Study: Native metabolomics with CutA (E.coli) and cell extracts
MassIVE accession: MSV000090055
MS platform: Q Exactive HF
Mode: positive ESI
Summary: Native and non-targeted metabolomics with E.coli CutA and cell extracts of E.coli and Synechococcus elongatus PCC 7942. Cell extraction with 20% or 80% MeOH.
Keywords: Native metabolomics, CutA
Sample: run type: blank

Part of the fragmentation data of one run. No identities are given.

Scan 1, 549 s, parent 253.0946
M/Z  relative abundance
67.965  44
215.031  59
222.119  168
228.090  336
253.095  1000

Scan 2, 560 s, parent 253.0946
M/Z  relative abundance
111.934  60
144.901  55
161.029  79
222.116  177
228.090  319
246.102  73
253.095  1000

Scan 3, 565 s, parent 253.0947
M/Z  relative abundance
54.076  58
63.061  57
65.945  61
137.111  57
156.895  59
159.018  57
169.953  69
228.089  324
246.101  101
253.095  1000

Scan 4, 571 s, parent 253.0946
M/Z  relative abundance
56.009  43
57.071  43
128.067  39
161.029  68
197.117  58
228.091  231
230.044  42
253.094  1000

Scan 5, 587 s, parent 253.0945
M/Z  relative abundance
62.968  50
69.977  54
166.879  54
228.091  250
246.099  93
253.095  1000

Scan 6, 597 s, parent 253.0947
M/Z  relative abundance
146.874  40
161.030  51
177.204  48
228.091  341
229.199  45
246.101  73
253.095  1000

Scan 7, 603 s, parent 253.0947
M/Z  relative abundance
101.900  51
122.876  54
177.059  64
228.091  357
253.095  1000

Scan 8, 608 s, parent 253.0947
M/Z  relative abundance
50.045  53
53.049  45
57.071  60
65.055  43
97.862  40
98.984  108
162.083  46
197.118  53
228.090  236
246.102  77
253.095  1000

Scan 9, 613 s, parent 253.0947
M/Z  relative abundance
197.116  60
228.091  269
246.100  62
253.095  1000

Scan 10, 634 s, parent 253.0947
M/Z  relative abundance
190.217  55
192.140  50
222.116  150
228.091  308
246.101  71
253.095  1000

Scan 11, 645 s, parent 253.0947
M/Z  relative abundance
56.966  44
57.071  60
161.030  58
197.008  60
197.118  74
199.179  49
222.111  164
228.090  300
246.101  56
253.095  1000

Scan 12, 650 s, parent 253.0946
M/Z  relative abundance
104.135  45
141.055  58
161.029  67
174.973  43
197.117  102
228.090  168
246.100  85
253.095  1000

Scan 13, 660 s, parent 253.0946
M/Z  relative abundance
65.955  58
84.017  62
228.091  285
253.095  1000

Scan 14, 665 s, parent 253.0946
M/Z  relative abundance
54.824  54
72.322  69
129.433  60
208.166  57
214.540  63
228.091  156
253.095  1000

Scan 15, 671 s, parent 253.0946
M/Z  relative abundance
222.112  130
228.091  89
237.187  51
253.095  1000

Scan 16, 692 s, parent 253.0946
M/Z  relative abundance
142.023  52
165.157  53
225.917  60
253.095  1000

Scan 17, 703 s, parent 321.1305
M/Z  relative abundance
64.081  24
112.895  119
114.893  65
121.015  28
210.963  26
219.264  147
303.331  34
321.130  1000

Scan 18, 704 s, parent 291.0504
M/Z  relative abundance
122.924  141
194.836  28
266.957  27
291.050  1000

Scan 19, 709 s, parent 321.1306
M/Z  relative abundance
74.028  18
80.969  19
112.896  215
114.893  81
212.988  19
219.952  111
289.194  26
321.131  1000

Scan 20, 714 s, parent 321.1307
M/Z  relative abundance
91.999  22
112.896  388
114.894  168
202.951  23
219.187  133
295.152  23
303.325  34
321.131  1000

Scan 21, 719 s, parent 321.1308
M/Z  relative abundance
112.896  415
114.893  175
140.075  21
219.190  121
282.808  20
303.340  24
321.131  1000

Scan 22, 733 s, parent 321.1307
M/Z  relative abundance
112.896  433
114.893  188
321.131  1000

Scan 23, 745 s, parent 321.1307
M/Z  relative abundance
112.896  413
114.893  204
321.131  1000

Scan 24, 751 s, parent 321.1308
M/Z  relative abundance
112.896  420
114.893  167
321.131  1000

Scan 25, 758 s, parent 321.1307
M/Z  relative abundance
112.896  465
114.893  199
219.270  29
283.800  19
303.329  26
321.131  1000

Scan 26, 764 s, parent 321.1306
M/Z  relative abundance
112.896  476
114.893  221
321.131  1000

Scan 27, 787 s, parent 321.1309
M/Z  relative abundance
112.896  450
114.893  178
321.131  1000

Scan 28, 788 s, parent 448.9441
M/Z  relative abundance
112.896  1000
122.924  50
162.818  48
193.074  41
231.285  43
252.756  42
291.050  313
303.319  61

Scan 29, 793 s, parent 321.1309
M/Z  relative abundance
112.896  456
114.893  167
303.324  28
321.131  1000

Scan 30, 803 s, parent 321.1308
M/Z  relative abundance
112.896  462
114.893  169
221.936  28
321.131  1000

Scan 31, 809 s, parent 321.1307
M/Z  relative abundance
64.017  14
112.896  336
114.893  154
168.056  14
183.137  15
229.214  15
278.916  14
321.131  1000

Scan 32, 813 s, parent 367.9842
M/Z  relative abundance
109.896  53
112.896  156
114.893  1000
181.036  74
292.054  88

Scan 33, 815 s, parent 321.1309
M/Z  relative abundance
112.896  491
114.893  156
219.215  63
303.335  28
321.131  1000

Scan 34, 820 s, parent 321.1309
M/Z  relative abundance
112.896  428
114.893  162
219.224  96
303.325  25
321.131  1000

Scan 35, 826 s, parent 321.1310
M/Z  relative abundance
112.896  366
114.893  166
219.225  82
303.300  16
303.335  18
321.131  1000

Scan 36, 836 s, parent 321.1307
M/Z  relative abundance
112.896  398
114.893  150
321.131  1000

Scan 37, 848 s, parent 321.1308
M/Z  relative abundance
112.896  414
114.893  170
321.131  1000

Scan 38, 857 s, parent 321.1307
M/Z  relative abundance
112.896  496
114.893  218
319.320  21
321.131  1000

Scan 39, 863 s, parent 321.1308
M/Z  relative abundance
112.896  498
114.893  198
218.762  94
303.318  24
321.131  1000

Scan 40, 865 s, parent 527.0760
M/Z  relative abundance
52.067  59
112.896  177
114.893  223
122.925  66
180.056  64
241.070  69
275.077  129
291.051  1000
303.336  102
331.905  60
527.077  818
